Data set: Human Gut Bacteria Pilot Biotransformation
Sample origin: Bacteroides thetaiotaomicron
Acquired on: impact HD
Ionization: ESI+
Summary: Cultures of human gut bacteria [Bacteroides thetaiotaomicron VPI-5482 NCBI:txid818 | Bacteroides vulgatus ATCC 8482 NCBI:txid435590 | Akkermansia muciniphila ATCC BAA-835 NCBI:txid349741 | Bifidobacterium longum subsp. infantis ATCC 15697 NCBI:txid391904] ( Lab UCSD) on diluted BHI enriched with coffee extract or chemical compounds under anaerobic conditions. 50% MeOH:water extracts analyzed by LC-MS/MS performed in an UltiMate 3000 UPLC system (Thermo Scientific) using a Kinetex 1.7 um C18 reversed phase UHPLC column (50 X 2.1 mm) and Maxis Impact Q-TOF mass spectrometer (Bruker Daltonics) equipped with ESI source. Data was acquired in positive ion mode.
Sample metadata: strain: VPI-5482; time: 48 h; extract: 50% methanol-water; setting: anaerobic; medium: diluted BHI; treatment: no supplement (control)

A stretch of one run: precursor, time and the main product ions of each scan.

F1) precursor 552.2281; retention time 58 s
# Ion m/z, int
70.008, 7
136.035, 76
137.039, 8
159.041, 11
187.041, 8
203.074, 100
204.077, 11
366.155, 4

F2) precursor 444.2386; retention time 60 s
# Ion m/z, int
70.007, 21
86.044, 18
130.008, 12
133.020, 12
147.038, 52
171.043, 7
173.095, 26
185.134, 13
213.060, 21
227.077, 13
230.089, 95
231.092, 10
244.106, 100
245.110, 13

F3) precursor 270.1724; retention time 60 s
# Ion m/z, int
98.010, 29
113.061, 9
138.088, 12
141.063, 14
148.933, 19
166.088, 15
166.948, 10
183.118, 79
184.121, 8
192.932, 13
210.945, 14
211.117, 100
212.121, 11
270.173, 20

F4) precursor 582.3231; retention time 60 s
# Ion m/z, int
84.028, 10
129.060, 100
130.064, 7
215.112, 57
216.115, 6
240.078, 5
240.110, 20
244.142, 8
343.220, 11
351.155, 9
368.182, 7
414.226, 18
465.240, 8
582.323, 47

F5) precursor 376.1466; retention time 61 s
# Ion m/z, int
70.007, 14
83.991, 19
86.044, 10
102.007, 24
104.005, 24
116.026, 80
129.061, 9
140.031, 15
167.048, 100
168.050, 14
185.061, 87
188.042, 9
217.055, 9
233.071, 47

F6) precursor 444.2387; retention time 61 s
# Ion m/z, int
70.007, 26
86.043, 19
130.008, 15
133.019, 13
147.038, 53
171.043, 5
173.095, 28
185.134, 14
213.060, 22
227.078, 14
230.089, 95
231.091, 12
244.106, 100
245.109, 11

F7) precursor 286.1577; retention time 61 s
# Ion m/z, int
70.007, 100
84.028, 16
86.044, 14
110.025, 72
116.025, 18
120.037, 22
127.044, 87
129.060, 9
155.045, 31
173.059, 11
183.118, 10
189.044, 12
212.091, 20
229.130, 61

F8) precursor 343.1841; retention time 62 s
# Ion m/z, int
70.007, 40
86.044, 14
110.025, 8
125.028, 15
127.044, 100
129.060, 8
155.045, 68
183.118, 16
229.130, 29
239.115, 47
240.118, 8
263.119, 14
267.114, 9
309.128, 38

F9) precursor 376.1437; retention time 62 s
# Ion m/z, int
70.007, 16
83.990, 26
86.044, 14
102.006, 36
104.005, 30
116.026, 73
129.061, 14
132.061, 13
140.031, 23
167.048, 100
185.061, 92
217.056, 17
233.071, 61
239.116, 12

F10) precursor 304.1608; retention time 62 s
# Ion m/z, int
86.043, 20
98.010, 17
110.025, 15
116.026, 57
120.036, 16
129.061, 8
172.079, 10
175.053, 15
200.077, 17
217.107, 52
229.130, 20
245.105, 100
246.109, 17
304.160, 19

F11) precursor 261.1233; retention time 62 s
# Ion m/z, int
70.007, 67
83.991, 59
86.043, 52
98.927, 21
110.025, 54
120.038, 14
132.040, 20
144.042, 21
156.991, 44
159.055, 26
167.949, 24
182.976, 67
185.963, 73
200.989, 100

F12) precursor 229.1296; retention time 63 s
# Ion m/z, int
70.007, 37
72.024, 34
86.044, 54
116.026, 100
117.029, 5
